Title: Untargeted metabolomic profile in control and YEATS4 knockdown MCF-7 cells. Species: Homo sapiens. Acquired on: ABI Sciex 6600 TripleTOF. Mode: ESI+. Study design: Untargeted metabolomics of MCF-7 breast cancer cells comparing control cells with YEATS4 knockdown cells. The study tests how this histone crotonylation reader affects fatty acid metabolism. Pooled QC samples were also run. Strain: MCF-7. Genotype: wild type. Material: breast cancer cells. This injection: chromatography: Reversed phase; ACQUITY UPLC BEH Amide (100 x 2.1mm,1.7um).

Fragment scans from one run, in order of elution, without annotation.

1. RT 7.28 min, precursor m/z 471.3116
Mz <- c(70.0669, 72.0810, 113.0615, 129.0649, 139.0525, 149.0484, 156.0711, 156.8428, 173.0906, 208.0732, 223.0847, 225.0980, 228.1318, 291.1382, 315.0077, 392.0020, 453.1864, 471.3180)
i <- c(22, 100, 14, 7, 7, 7, 7, 7, 7, 14, 14, 22, 14, 14, 14, 14, 14, 49)

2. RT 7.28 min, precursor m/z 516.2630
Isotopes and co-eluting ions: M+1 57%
Mz <- c(72.0822, 136.0298, 138.9995, 158.0261, 186.0548, 211.0823, 213.2337, 215.1382, 216.0627, 220.7900, 234.1075, 256.0931, 260.7561, 272.1825, 274.7528, 289.1107, 294.0374, 331.0279)
i <- c(31, 16, 16, 16, 16, 16, 16, 16, 16, 16, 16, 31, 16, 100, 16, 31, 16, 31)

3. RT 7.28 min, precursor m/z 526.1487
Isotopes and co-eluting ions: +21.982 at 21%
Mz <- c(70.0669, 130.0535, 152.0609, 155.0562, 177.0476, 187.1203, 211.1884, 231.0512, 235.0288, 265.0423, 305.0431, 379.0880, 380.0764, 397.1077, 406.0889, 434.0802, 451.1155, 509.1457)
i <- c(40, 60, 20, 20, 20, 20, 40, 100, 60, 40, 80, 40, 60, 100, 80, 40, 60, 40)

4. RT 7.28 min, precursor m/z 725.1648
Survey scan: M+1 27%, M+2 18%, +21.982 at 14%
Mz <- c(68.0535, 81.0960, 86.1004, 142.9491, 164.0862, 180.0560, 184.0799, 200.0036, 211.0292, 219.8367, 237.8163, 243.7829, 244.0178, 247.7398, 262.7228, 378.0981, 386.0590, 702.1314)
i <- c(6, 6, 12, 6, 6, 6, 100, 6, 6, 6, 6, 6, 6, 6, 6, 12, 38, 12)

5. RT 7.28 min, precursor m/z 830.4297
Mz <- c(176.8251, 179.0447, 181.0152, 184.0780, 193.0316, 204.0887, 209.8671, 212.1187, 233.1216, 234.9275, 237.7470, 250.2768, 257.7082, 261.2170, 475.7432, 602.2670, 725.4209, 824.4355)
i <- c(50, 50, 50, 100, 50, 50, 50, 50, 50, 50, 100, 50, 50, 50, 100, 100, 100, 100)

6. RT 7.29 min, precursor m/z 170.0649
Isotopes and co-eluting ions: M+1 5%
Mz <- c(44.0515, 56.0504, 70.0679, 72.0833, 83.0630, 96.0702, 109.0773, 124.0922)
i <- c(6, 6, 12, 100, 10, 8, 4, 22)

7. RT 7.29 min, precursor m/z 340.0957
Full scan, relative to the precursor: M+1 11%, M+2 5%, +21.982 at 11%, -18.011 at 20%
Mz <- c(44.0487, 76.0427, 84.0457, 85.0420, 99.0616, 113.0419, 123.0580, 130.0533, 131.0488, 136.0639, 136.9358, 145.0653, 155.0875, 181.0660, 193.0352, 199.0781, 211.0452, 256.0994)
i <- c(5, 22, 30, 18, 5, 9, 6, 36, 100, 7, 6, 9, 23, 46, 20, 33, 5, 20)

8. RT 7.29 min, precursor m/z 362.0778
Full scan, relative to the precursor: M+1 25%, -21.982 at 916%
Mz <- c(70.0679, 73.0842, 84.0818, 85.0485, 95.0166, 98.0237, 105.0696, 123.0611, 131.0472, 136.0656, 147.0849, 152.0398, 167.0498, 181.0660, 184.0815, 195.0830, 221.0612, 296.0888)
i <- c(36, 36, 36, 36, 36, 36, 36, 36, 90, 36, 54, 72, 54, 36, 36, 97, 90, 100)

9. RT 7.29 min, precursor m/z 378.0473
Mz <- c(42.0005, 56.0767, 58.0437, 70.0656, 84.0058, 88.0384, 110.0629, 112.0504, 121.0504, 122.0700, 123.0782, 132.9428, 136.0623, 152.0363, 156.0779, 166.0794, 179.1102, 312.0608)
i <- c(33, 33, 33, 33, 33, 33, 33, 33, 33, 100, 33, 33, 67, 67, 67, 67, 100, 67)

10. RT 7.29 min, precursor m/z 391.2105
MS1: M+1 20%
Mz <- c(57.0713, 60.0567, 70.0679, 71.0868, 84.0857, 105.0696, 149.0275, 179.1121, 185.1030, 227.1221, 244.1447, 262.1623, 286.1547, 287.1541, 327.1496, 361.1922, 373.2000, 374.1753)
i <- c(18, 18, 18, 18, 18, 18, 100, 18, 18, 46, 18, 94, 18, 18, 18, 18, 18, 18)

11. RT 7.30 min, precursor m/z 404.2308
Mz <- c(84.0844, 98.0292, 120.8356, 124.9595, 129.1062, 130.0869, 136.9358, 146.1558, 147.1139, 175.1246, 212.1122, 242.1199, 258.1230, 368.2050, 386.1715, 387.2106, 391.2059, 404.2325)
i <- c(39, 10, 10, 10, 62, 29, 10, 10, 100, 20, 20, 20, 20, 20, 20, 29, 20, 20)

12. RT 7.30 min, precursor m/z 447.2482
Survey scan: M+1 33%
Mz <- c(56.0398, 64.8945, 70.0656, 71.0845, 72.9809, 73.0902, 74.0667, 84.0896, 85.1043, 110.0821, 112.0475, 123.0595, 129.1110, 143.1203, 149.0275, 341.0252, 430.2143, 447.2486)
i <- c(20, 20, 40, 20, 20, 20, 20, 20, 20, 20, 80, 20, 20, 20, 60, 40, 40, 100)
